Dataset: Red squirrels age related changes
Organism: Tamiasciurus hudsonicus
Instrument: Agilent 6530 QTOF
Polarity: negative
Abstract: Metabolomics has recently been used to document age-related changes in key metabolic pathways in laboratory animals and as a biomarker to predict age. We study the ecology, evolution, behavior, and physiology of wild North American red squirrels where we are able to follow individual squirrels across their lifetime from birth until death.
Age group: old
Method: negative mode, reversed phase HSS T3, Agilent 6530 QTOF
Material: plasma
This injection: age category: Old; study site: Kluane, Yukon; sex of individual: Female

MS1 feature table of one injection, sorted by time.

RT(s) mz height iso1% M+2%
1373 435.341 3.2e3 - -
1373 445.326 3.0e3 30 -
1373 760.475 3.0e3 - -
1373 752.607 2.9e3 - -
1373 772.496 2.7e3 64 -
1373 477.356 2.6e3 - -
1373 624.424 2.6e3 60 -
1373 291.209 2.2e3 - -
1373 634.406 2.2e3 - -
1373 644.398 2.1e3 - -
1373 611.411 2.1e3 40 -
1373 701.592 1.8e3 58 -
1373 663.423 1.8e3 - -
1373 696.440 1.6e3 - -
1373 115.040 1.6e3 - -
1373 405.162 1.6e3 - -
1373 765.508 1.5e3 - -
1373 942.685 1.5e3 - -
1373 665.424 1.5e3 - -
1373 778.484 8.7e3 - -
1373 515.351 6.9e3 31 33
1373 864.536 5.7e3 - -
1373 854.526 4.2e3 - -
1373 341.305 4.1e3 - -
1373 767.454 3.4e3 - -
1373 499.365 2.4e3 - -
1373 373.237 2.3e3 - -
1373 397.234 2.1e3 - -
1373 651.537 1.9e3 - -
1373 785.608 1.5e3 - -
1374 921.735 3.6e3 71 -
1374 921.586 3.2e3 - -
1374 718.456 2.1e3 - -
1374 737.460 1.9e3 - -
1374 749.483 1.9e3 - -
1374 780.501 1.7e3 - -
1374 701.468 1.5e3 - -
1374 711.502 5.3e3 - -
1374 437.327 3.7e3 24 -
1374 403.164 3.2e3 - -
1374 922.578 2.9e3 - -
1375 607.390 5.7e3 52 23
1375 892.576 9.3e3 55 -
1375 948.574 6.5e3 54 -
1375 805.492 3.9e3 69 -
1375 597.363 3.7e3 - -
1375 966.556 1.7e3 - -
1376 920.577 6.9e3 - -
1376 919.572 5.1e3 - -
1376 896.575 4.2e3 - -
1376 940.537 1.9e3 - -
1376 875.548 7.9e3 - -
1376 804.531 4.8e3 - -
1376 664.431 3.0e3 - -
1377 808.503 2.3e3 - -
1377 718.465 1.7e3 - -
1377 909.580 1.5e3 - -
1377 811.499 7.5e3 - -
1377 667.429 6.8e3 45 26
1377 770.495 5.7e3 - -
1377 525.380 4.4e3 35 -
1377 868.543 3.8e3 - -
1377 842.520 3.8e3 - -
1377 595.347 3.4e3 - -
1377 676.456 2.6e3 - -
1377 613.521 2.6e3 53 -
1377 461.316 2.5e3 - -
1377 473.362 2.1e3 - -
1377 677.466 1.9e3 - -
1377 750.484 1.9e3 - -
1377 588.374 1.7e3 - -
1377 599.178 1.6e3 49 -
1378 704.435 8.5e3 58 25
1378 381.174 6.4e3 38 -
1378 468.183 4.4e3 37 -
1378 940.680 3.5e3 72 49
1378 605.379 3.4e3 - -
1378 305.179 3.2e3 - -
1378 806.534 3.1e3 - -
1378 339.206 2.8e3 - -
1378 449.361 2.7e3 - -
1378 319.158 2.5e3 - -
1378 945.739 2.5e3 77 86
1378 762.493 2.4e3 - -
1378 727.610 2.3e3 68 -
1378 663.431 2.2e3 - -
1378 899.671 2.1e3 - -
1378 883.702 2.1e3 - -
1378 417.223 1.8e3 - -
1378 680.450 1.8e3 54 42
1378 994.727 1.7e3 - -
1378 411.205 1.7e3 - -
1378 930.695 1.6e3 - -
1378 943.713 1.5e3 64 -
1378 715.503 1.5e3 - -
1378 817.532 2.7e3 - -
1378 650.440 2.5e3 50 -
1378 789.515 2.4e3 - -
1378 379.268 1.7e3 - -
1378 670.422 1.6e3 - -
1378 738.490 1.5e3 - -
1378 417.334 1.5e3 - -
1379 768.485 6.1e3 55 -
1379 638.431 2.7e3 - -
1379 923.752 2.6e3 75 -
1379 596.392 4.4e3 - -
1379 837.545 3.4e3 - -
1379 435.347 1.5e3 - -
1380 818.528 5.8e3 - -
1380 331.264 3.6e3 - -
1380 413.306 2.9e3 - -
1380 597.374 2.6e3 - -
1380 678.460 1.6e3 - -
1380 898.548 7.9e3 58 -
1380 760.479 6.2e3 38 -
1380 748.480 4.3e3 - -
1380 924.542 2.4e3 61 -
1380 896.562 2.4e3 - -
1380 488.360 2.1e3 - -
1380 949.767 2.1e3 83 -
1380 431.177 1.6e3 - -
1380 608.394 1.5e3 - -
1381 776.541 7.4e3 - -
1381 864.560 4.0e3 - -
1381 429.181 3.8e3 - -
1381 410.177 3.5e3 - -
1381 687.504 3.1e3 - -
1381 541.375 2.9e3 - -
1381 555.389 2.6e3 39 -
1381 531.350 2.3e3 - -
1381 758.476 2.1e3 - -
1381 936.587 2.0e3 - -
1381 423.348 2.0e3 - -
1381 926.563 1.6e3 66 -
1381 906.598 5.8e3 50 52
1381 794.507 3.0e3 52 -
1381 555.393 2.6e3 40 -
1381 944.567 1.9e3 58 -
1381 587.415 1.8e3 39 -
1382 838.529 3.7e3 - -
1382 928.565 3.0e3 54 -
1382 452.348 2.1e3 - -
1382 843.532 1.7e3 - -
1382 652.455 3.9e3 54 -
1382 910.591 2.0e3 - -
1383 443.295 2.6e3 29 34
1383 615.539 2.5e3 - -
1383 685.487 1.9e3 45 -
1383 337.236 4.0e3 - -
1383 442.203 3.4e3 39 -
1383 703.490 2.4e3 - -
1383 398.177 2.3e3 - -
1383 752.487 2.0e3 - -
1383 417.182 1.6e3 - -
1384 746.497 5.4e3 54 25
1384 707.473 2.4e3 - -
1384 820.535 1.7e3 - -
1385 896.605 3.2e3 - -
1385 375.252 1.8e3 - -
1385 784.491 2.9e3 45 -
1386 744.485 8.2e3 47 -
1386 539.359 2.1e3 46 20
1388 711.505 6.7e3 46 -
1388 363.252 3.4e3 - -
1388 607.390 2.5e3 - -
1388 413.307 2.4e3 31 -
1388 443.196 2.0e3 - -
1388 424.194 1.8e3 - -
1388 968.538 1.8e3 - -
1388 803.535 1.5e3 - -
1388 776.543 8.6e3 46 -
1388 806.554 6.1e3 57 -
1388 872.557 3.5e3 - -
1388 488.359 2.7e3 35 -
1388 725.513 2.4e3 53 -
1388 791.529 1.6e3 - -
1388 701.483 1.5e3 56 -
1389 884.566 7.2e3 - -
1389 843.556 5.1e3 - -
1389 811.508 2.2e3 - -
1389 805.546 1.5e3 - -
1390 926.545 6.3e3 55 -
1390 173.926 3.0e3 - -
1390 873.555 1.7e3 - -
1390 934.585 1.7e3 71 -
1391 968.546 2.9e3 58 -
1391 691.481 1.6e3 - -
1392 217.952 7.3e3 19 -
1392 144.923 4.7e3 15 -
1392 892.555 4.2e3 57 -
1392 802.542 3.9e3 59 -
1392 129.936 2.6e3 - -
1392 701.511 2.4e3 - -
1392 906.588 2.3e3 - -
1392 760.517 2.2e3 57 -
1392 173.959 2.2e3 - -
1392 787.524 2.0e3 - -
1392 889.583 1.9e3 - -
1392 784.509 1.7e3 59 -
1392 739.517 1.7e3 - -
